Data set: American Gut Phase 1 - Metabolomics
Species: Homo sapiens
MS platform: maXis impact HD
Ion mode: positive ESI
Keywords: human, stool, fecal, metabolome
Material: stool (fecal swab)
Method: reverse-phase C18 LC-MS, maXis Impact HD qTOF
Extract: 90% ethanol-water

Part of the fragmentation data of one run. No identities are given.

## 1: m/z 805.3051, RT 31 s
over 33%: 805.2950 | 8 to 33%: 325.9369; 423.1445; 643.9955; 745.2703 | up to 8%: 102.0626; 182.0555; 203.0925; 221.0846; 229.0432; 349.0847; 371.9841; 405.1357; 411.1248; 420.0515; 429.0557; 453.8577; 455.5366; 516.3286; 540.0056; 584.9221; 602.8721; 622.0214; 631.4919; 643.2456; 716.0835; 802.0021; 802.7973

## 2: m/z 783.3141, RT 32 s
over 33%: 97.0268; 143.0676; 203.0898; 221.1014; 383.1519 | 8 to 33%: 85.0288; 103.0399; 127.0384; 145.0479; 155.0670; 173.0810; 185.0800; 186.0869; 223.0858; 325.1144; 347.1383; 577.5895; 732.5388 | up to 8%: 327.1177; 374.7128; 384.1283; 397.9952; 408.3829; 448.0987; 508.5512; 543.5663; 559.9797; 599.4355

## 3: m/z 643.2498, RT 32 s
over 33%: 643.2535 | 8 to 33%: 212.9687; 233.0821; 272.1128; 280.9966; 304.8939; 311.9397; 313.1052; 327.0341; 330.0944; 337.0827; 411.1422; 421.1037; 423.1183; 423.1665; 452.9695; 465.2956; 523.1385; 554.9721; 580.6661; 601.9815; 602.0392; 609.0749 | up to 8%: 406.9591; 484.8729; 582.0128; 593.0329; 637.9794

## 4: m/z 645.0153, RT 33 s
over 33%: 643.2383; 645.0226 | 8 to 33%: 208.9933; 226.9021; 289.0950; 291.9725; 305.7965; 327.0435; 377.0203; 408.9728; 423.1475; 424.9527; 425.0558; 476.0416; 486.1935; 488.7462; 492.0750; 504.8317; 512.7404; 516.2742; 542.1238; 544.1901; 553.9670; 572.9387; 606.4756 | up to 8%: 329.0587; 342.9764; 534.9605

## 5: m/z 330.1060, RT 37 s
over 33%: 330.1069 | 8 to 33%: 87.0874; 128.0226; 130.0085; 223.0479; 229.0704; 283.0664; 300.1026; 305.0439; 310.1227; 319.9972; 321.1105 | up to 8%: 94.0388; 107.0834; 127.9964; 129.0551; 158.9951; 160.0414; 161.0654; 180.0661; 182.9991; 192.1819; 208.0570; 220.0626; 249.0766; 259.0092; 318.0211; 328.1890

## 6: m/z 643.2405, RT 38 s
over 33%: 643.2429 | 8 to 33%: 330.1082; 423.1460 | up to 8%: 183.0821; 195.0626; 198.9879; 210.0544; 229.9189; 240.0765; 350.4348; 351.1202; 355.2107; 378.1154; 389.1466; 400.0223; 463.1857; 485.9826; 502.0190; 523.2045; 533.0650; 534.2223; 535.4366; 535.9396; 540.0256; 548.9561; 583.2280; 601.9161; 641.0069

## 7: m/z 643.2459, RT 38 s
over 33%: 330.1084; 643.2472 | 8 to 33%: 313.9855; 331.1046; 523.2213; 603.0412; 622.0207; 640.9968; 641.5092 | up to 8%: 218.0238; 219.0550; 231.0811; 232.9348; 247.8413; 270.0752; 300.0962; 326.8718; 378.0241; 422.9568; 449.0031; 499.4438; 559.7314; 578.3455; 583.1757; 583.2112; 602.0170; 639.6876; 641.4672

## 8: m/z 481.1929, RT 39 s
over 33%: 481.1897 | 8 to 33%: 81.0702; 195.0526; 224.9505; 361.1495 | up to 8%: 97.0273; 128.9864; 133.0312; 165.0853; 166.0866; 175.0248; 264.9272; 299.0753; 323.1592; 323.3355; 380.1250; 398.8281

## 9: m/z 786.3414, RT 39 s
over 33%: 622.0258 | 8 to 33%: 143.0716; 166.0863; 185.0858; 203.0940; 221.0993; 298.0674; 307.9583; 621.9683; 623.0338 | up to 8%: 145.0897; 152.0544; 204.1001; 246.9166; 331.9539; 376.9733; 393.9596; 413.9649; 419.5060; 441.1852; 478.0609; 486.9926; 507.2222; 540.0150; 558.0101; 561.4169; 599.2217; 674.6216

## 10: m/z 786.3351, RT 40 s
over 33%: 221.1037; 622.0330 | 8 to 33%: 97.0268; 120.0763; 143.0690; 167.0952; 203.0919; 241.0593; 309.3643; 558.0079; 623.0416 | up to 8%: 186.9609; 190.9734; 226.9244; 232.9244; 248.0288; 325.1130; 388.1455; 411.9832; 413.9875; 442.2010; 457.7059; 512.4069; 516.9501; 555.1307; 580.2501; 694.7720; 715.0143

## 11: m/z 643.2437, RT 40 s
over 33%: 330.1096; 643.2413 | 8 to 33%: 321.1064; 583.2097; 602.0196; 640.2372; 640.7462 | up to 8%: 172.9856; 247.9325; 258.0947; 304.9654; 331.1067; 348.9435; 381.1245; 423.1503; 427.4075; 463.1756; 508.6654; 514.4140; 516.0068; 523.1959; 539.1159; 551.1824; 595.8596; 615.8547; 625.2118; 640.9918; 641.0318

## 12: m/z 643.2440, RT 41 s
over 33%: 330.1079; 643.2415 | up to 8%: 153.0311; 198.0596; 211.1109; 240.0760; 272.1124; 306.9473; 321.0850; 330.1495; 369.3377; 377.0287; 389.1427; 449.9554; 463.1872; 481.1809; 523.2137; 563.0063; 574.0557; 583.2238; 600.9780; 602.0156; 617.8992; 622.0306; 634.9761; 640.2357; 640.7379; 640.9994

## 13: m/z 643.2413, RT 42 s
over 33%: 643.2439 | 8 to 33%: 330.1057; 423.1388 | up to 8%: 152.0415; 240.0812; 245.0267; 268.9831; 277.0589; 312.9265; 321.0973; 330.0723; 333.0379; 365.1030; 396.9725; 485.1025; 519.9982; 538.0073; 562.0001; 582.7432; 583.2314; 596.5465; 602.0524; 620.9554; 625.2150; 631.2151; 640.2399; 640.9742; 641.2551

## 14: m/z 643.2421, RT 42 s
over 33%: 643.2421 | 8 to 33%: 330.1063; 331.1131; 423.1441; 640.2336 | up to 8%: 167.9391; 203.0879; 219.0173; 220.0593; 240.8730; 261.0838; 268.8732; 291.1057; 300.0933; 332.0986; 340.1100; 404.9352; 409.9727; 425.1281; 523.2109; 530.9713; 533.9459; 583.2166; 602.0161; 625.2272; 640.7493; 641.0106; 641.5237

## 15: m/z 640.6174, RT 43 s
over 33%: 143.0690; 330.1100 | 8 to 33%: 203.1017; 240.0750; 243.0540; 270.0847; 303.9515; 320.8438; 321.1078; 324.9710; 389.1398; 411.1144; 423.9977; 518.0259; 556.8275; 583.2162; 605.3442; 619.9549; 622.0292 | up to 8%: 184.0496; 203.1752; 221.1013; 266.9689; 336.0585; 445.9786; 510.8333; 539.1727; 625.1970

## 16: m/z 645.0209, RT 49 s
over 33%: 643.2443 | 8 to 33%: 645.0172 | up to 8%: 168.9664; 244.9553; 265.1204; 288.9330; 352.0128; 387.1292; 389.1416; 423.1446; 464.9072; 495.0844; 507.8959; 523.1883; 535.9026; 551.1077; 578.1423; 583.0764; 583.2377; 585.2155; 622.0272; 641.5156; 641.5815

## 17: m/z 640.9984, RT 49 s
over 33%: 330.1071 | 8 to 33%: 143.0722; 158.9965; 180.0354; 208.0595; 244.9379; 281.8732; 288.8706; 295.9397; 337.3324; 344.3566; 347.0974; 381.0145; 413.4683; 423.1497; 467.9933; 470.0081; 479.9995; 483.0600; 512.9427; 526.9583; 540.1853; 542.0137; 549.8849; 566.5822; 584.2191; 602.0240; 620.6432

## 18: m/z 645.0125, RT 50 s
over 33%: 643.2422 | 8 to 33%: 276.0784; 290.9832; 303.1558; 311.9434; 313.9362; 321.8819; 337.0773; 349.9978; 350.9742; 360.3140; 487.5706; 502.7734; 523.1808; 565.4602; 579.2352; 594.8258; 645.0222 | up to 8%: 306.9347; 309.8890; 369.0301; 405.1450; 441.9637; 463.1677; 466.9592; 497.0275; 641.4956

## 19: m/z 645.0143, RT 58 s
over 33%: 643.2436; 645.0239 | 8 to 33%: 187.0085; 261.0813; 296.9260; 330.7999; 339.2285; 360.1080; 364.7417; 386.7982; 390.2083; 425.4767; 445.0767; 450.9642; 455.0368; 467.4715; 471.5569; 474.7680; 478.9809; 482.1594; 487.9931; 507.0067; 507.0393; 539.9934; 552.3249; 603.0179; 628.1672; 638.3171

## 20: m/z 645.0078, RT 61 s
over 33%: 643.2487 | 8 to 33%: 158.9459; 192.8865; 217.0329; 229.8658; 240.9798; 270.8512; 393.9860; 463.2009; 557.4879; 559.5244; 581.8648; 602.0282; 630.2196; 640.2202

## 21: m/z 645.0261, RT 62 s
over 33%: 406.1683; 643.2385 | 8 to 33%: 124.9758; 199.9301; 273.7041; 371.8063; 413.7950; 417.9698; 420.8831; 461.8521; 538.7089; 562.0228; 601.1577; 603.8322; 622.0178

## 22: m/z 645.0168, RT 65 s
over 33%: 643.2571 | 8 to 33%: 366.8650; 423.1342; 425.1037; 515.2684; 540.6447; 541.2497; 566.8655; 582.0114; 583.3757; 598.0525; 622.0208

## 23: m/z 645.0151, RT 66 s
over 33%: 230.9950; 317.6767; 432.9465; 542.0270; 645.0150 | 8 to 33%: 367.9096; 395.9689; 420.9386; 450.6771; 534.8967; 562.0089; 586.1434; 600.3726; 610.7734; 622.0370; 628.6540; 643.2014; 643.2399

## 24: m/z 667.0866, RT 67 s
over 33%: 622.0266 | 8 to 33%: 212.9206; 270.9570; 359.1183; 361.1364; 377.1443; 377.8494; 444.0107; 554.1120; 559.0272; 606.2169; 623.0221 | up to 8%: 154.9393; 176.0841; 228.9147; 293.1765; 305.0754; 357.0372; 413.9443; 428.9258; 451.7101; 465.9194; 475.9973; 476.9953; 538.4840; 597.0087; 614.8072; 638.8981

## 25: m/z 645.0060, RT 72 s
over 33%: 249.9017; 286.9832; 288.9441; 293.9936; 304.0684; 471.8862; 480.5847; 485.3625; 602.0295; 622.0087; 623.0806; 641.5047; 643.2473 | 8 to 33%: 298.8259; 310.0215; 350.7888; 353.7992; 358.9455; 366.7780; 429.0355; 502.9176; 509.1179; 517.0432; 530.1805; 550.9601; 594.7272; 615.4292; 641.1268

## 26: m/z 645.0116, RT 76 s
over 33%: 287.9344; 394.6508; 449.8250; 519.6539; 643.2625; 645.0079 | 8 to 33%: 277.1411; 339.2114; 392.8956; 396.0680; 405.0686; 430.9748; 431.8127; 465.9408; 478.9239; 529.0430; 589.0755; 625.0861; 641.9953; 643.2260

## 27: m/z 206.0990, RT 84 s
over 33%: 118.0641; 146.0597; 188.0692 | 8 to 33%: 142.0632; 143.0718; 190.9936 | up to 8%: 102.9704; 116.0481; 130.0617; 132.0799; 144.0717; 149.0611; 159.0991; 188.9375; 189.0681; 189.1677

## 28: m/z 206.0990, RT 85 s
over 33%: 188.0697 | 8 to 33%: 118.0635; 144.0779; 146.0590; 189.0722 | up to 8%: 117.0603; 119.0664; 120.9743; 130.0633; 132.0802; 142.0667; 147.0680; 159.0761; 159.0968; 161.0701; 166.9784; 168.9922; 170.0576; 173.0914; 184.9814

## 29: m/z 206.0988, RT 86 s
over 33%: 146.0598; 188.0695 | 8 to 33%: 118.0659; 130.0636; 159.0931; 189.0730 | up to 8%: 115.0529; 117.0705; 142.0627; 143.0740; 144.0777; 147.0599; 170.0576; 187.9515

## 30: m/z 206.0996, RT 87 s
over 33%: 146.0593; 188.0696 | 8 to 33%: 118.0653; 189.0740 | up to 8%: 119.0658; 130.0679; 142.0680; 144.0829; 147.0604; 155.0617; 160.0756; 170.0614; 190.9491

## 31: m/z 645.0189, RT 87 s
over 33%: 643.2318; 645.0131 | 8 to 33%: 210.2285; 247.9298; 264.1397; 267.9413; 270.9311; 281.2438; 309.9519; 349.9895; 358.8262; 363.1217; 379.9174; 383.9344; 388.9325; 415.7902; 452.0995; 454.8835; 476.8675; 480.1186; 490.0661; 517.9753; 520.0439; 540.6571; 584.9603; 592.3332; 641.5014; 643.2961

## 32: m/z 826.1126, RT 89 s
over 33%: 622.0278 | 8 to 33%: 205.0956; 206.1078; 245.9128; 312.8942; 361.0447; 391.9790; 396.9872; 443.9758; 475.4095; 543.0233; 555.3203; 623.0364; 672.0932 | up to 8%: 206.9736; 286.9772; 331.9526; 413.9737; 443.2000; 450.8683; 458.7927; 475.0633; 475.9908; 558.0286; 588.9175; 619.0901; 624.0265; 740.8911

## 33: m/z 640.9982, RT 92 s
over 33%: 641.0068 | 8 to 33%: 240.9104; 265.9500; 337.8954; 364.8873; 416.7967; 424.1381; 436.7725; 473.1168; 508.3371; 539.9897; 544.8679; 556.6739; 562.0143; 567.1951; 572.1086; 598.1180; 602.0173; 612.4987; 620.7357

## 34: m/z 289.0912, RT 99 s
over 33%: 289.0916 | 8 to 33%: 133.0173; 155.0419; 184.1832; 221.0692; 231.0849 | up to 8%: 84.9589; 121.0315; 136.9297; 149.1303; 170.9847; 186.9899; 189.0352; 245.0214; 264.9117

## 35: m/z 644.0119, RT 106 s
over 33%: 644.0088 | 8 to 33%: 344.8674; 513.1211; 516.6182; 602.0278; 640.9930 | up to 8%: 143.0634; 203.8703; 254.9272; 313.9771; 342.9317; 347.0610; 358.1136; 373.9615; 395.9539; 413.9827; 423.1448; 431.8540; 437.1089; 517.9492; 520.0021; 543.1073; 575.9508; 599.8976; 613.0609; 622.0192; 641.4993

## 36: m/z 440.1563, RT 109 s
over 33%: 440.1561 | 8 to 33%: 220.0362; 227.1930; 229.0655; 289.9296; 311.0807; 346.9609; 419.0150 | up to 8%: 145.0438; 170.9993; 219.2082; 249.0788; 260.9260; 278.0544; 286.9243; 319.0278; 330.1063; 339.2228; 369.0609; 382.0216; 438.2011

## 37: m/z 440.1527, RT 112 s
over 33%: 440.1546 | 8 to 33%: 155.0699; 330.0997; 350.1236 | up to 8%: 85.0287; 127.0400; 148.0382; 177.0440; 178.0481; 203.0886; 217.0396; 219.0133; 220.0623; 229.0574; 229.9729; 235.0504; 278.8769; 291.0509; 319.1841; 321.1015; 351.9647; 372.8339; 393.8178; 395.1034; 396.9930; 398.8258; 398.9588; 419.0739

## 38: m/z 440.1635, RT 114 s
over 33%: 159.0318; 231.0617; 240.0769; 300.0935; 321.1049; 330.1139; 376.7660; 431.1497 | 8 to 33%: 91.0526; 141.1008; 155.0735; 189.0412; 209.0540; 210.1101; 237.1741; 262.9540; 334.0527; 335.1969; 344.9907; 347.2691; 350.1209; 359.1330; 364.1177; 393.0375; 396.2500; 401.8289; 417.0911; 431.6604

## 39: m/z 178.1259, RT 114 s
over 33%: 178.1241 | 8 to 33%: 91.0533; 119.0479

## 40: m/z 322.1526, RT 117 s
over 33%: 303.1398; 304.1414 | 8 to 33%: 183.0844; 239.0513; 243.1211; 247.0669; 251.0730; 265.2397; 285.0297; 320.1443; 322.1548

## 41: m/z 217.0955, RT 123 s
over 33%: 144.0806; 217.0990 | up to 8%: 115.0567; 130.0669; 142.0625; 144.1527; 155.0647; 169.9530

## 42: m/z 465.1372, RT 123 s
over 33%: 465.1389 | 8 to 33%: 177.0491; 195.0269; 237.1307; 245.1123; 283.1793; 326.2396; 359.1441; 393.7933; 423.2155 | up to 8%: 88.0478; 143.0324; 196.9192; 219.0010; 229.0406; 305.0910; 311.8323; 368.0066; 408.8752; 409.0738; 448.1615

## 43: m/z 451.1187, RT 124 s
over 33%: 451.1219 | 8 to 33%: 283.1126; 398.0264; 448.1754 | up to 8%: 134.9611; 176.9839; 192.1013; 243.1154; 246.9280; 255.8944; 272.9200; 281.0892; 313.1965; 331.1591; 341.9984; 382.2524; 390.4528; 449.2128

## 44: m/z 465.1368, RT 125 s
over 33%: 465.1385 | 8 to 33%: 406.0266; 454.5229 | up to 8%: 199.0325; 201.0199; 246.0950; 254.9591; 259.1111; 279.1059; 307.8912; 309.1365; 322.0131; 331.8182; 335.1619; 347.0384; 368.2868; 375.2242; 376.7501; 382.9220; 420.0996; 426.9380; 441.9080; 445.1161

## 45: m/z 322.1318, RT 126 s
over 33%: 320.1386 | up to 8%: 142.0746; 152.0648; 181.0396; 193.0550; 205.0122; 207.0550; 210.9995; 217.9630; 220.0121; 233.0692; 262.1280; 263.1359; 265.1019; 304.1516; 319.1326; 319.9921

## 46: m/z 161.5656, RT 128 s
over 33%: 126.0436; 139.0508; 148.0576 | 8 to 33%: 100.9922; 113.0370; 117.0359; 119.0007; 139.9892; 140.0607; 145.0169 | up to 8%: 137.0108; 138.9809; 141.0472; 142.9991; 146.0156

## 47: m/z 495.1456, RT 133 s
over 33%: 495.1451 | 8 to 33%: 142.9376; 375.1924; 381.2205 | up to 8%: 89.0574; 96.0446; 105.0674; 130.0676; 138.0862; 139.1096; 166.0914; 200.9817; 219.9164; 221.1335; 273.1304; 297.1572; 299.2039; 314.9218; 317.7356; 331.1634; 356.9980; 357.8261; 376.2113; 393.0879; 417.2013; 475.1272; 475.8280; 493.1747

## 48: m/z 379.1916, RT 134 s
over 33%: 377.1406; 379.1893 | 8 to 33%: 123.0777; 228.0634; 243.8928; 247.0823; 302.1263; 327.8242; 328.8424; 337.1872; 377.1779 | up to 8%: 146.1022; 196.0925; 213.0193; 224.9976; 242.1072; 246.0531; 306.0990; 316.0980; 319.1389; 376.0886

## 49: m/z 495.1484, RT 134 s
over 33%: 495.1476 | up to 8%: 86.0961; 87.0400; 142.9396; 147.1162; 167.0720; 221.0755; 228.8697; 230.9909; 233.1149; 234.8322; 244.1208; 255.0784; 324.9969; 339.0353; 339.9813; 343.2194; 363.1596; 375.2065; 376.1972; 388.8745; 396.3822; 398.9883; 408.1006; 415.1885; 434.0302; 469.0459; 493.1882

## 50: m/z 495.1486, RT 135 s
over 33%: 495.1502 | up to 8%: 129.0874; 133.1026; 147.0815; 151.0306; 175.1478; 195.0557; 196.0629; 209.1958; 217.0979; 239.0835; 256.1054; 258.7961; 272.0833; 273.0474; 303.1436; 327.1355; 353.0795; 364.9313; 367.9086; 373.1297; 375.1966; 376.1882; 414.9573; 424.0458; 431.1382; 477.2004; 479.9845

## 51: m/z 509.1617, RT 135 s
over 33%: 509.1621 | up to 8%: 151.0381; 204.1034; 237.0723; 243.1178; 249.8889; 257.1416; 265.1004; 281.0251; 295.0323; 295.9729; 303.1351; 327.1884; 340.8927; 341.1327; 349.1851; 369.9974; 387.3847; 388.0855; 393.2103; 395.2200; 424.0158; 429.1713; 448.5395; 478.0891; 506.1861; 507.1953; 507.2447
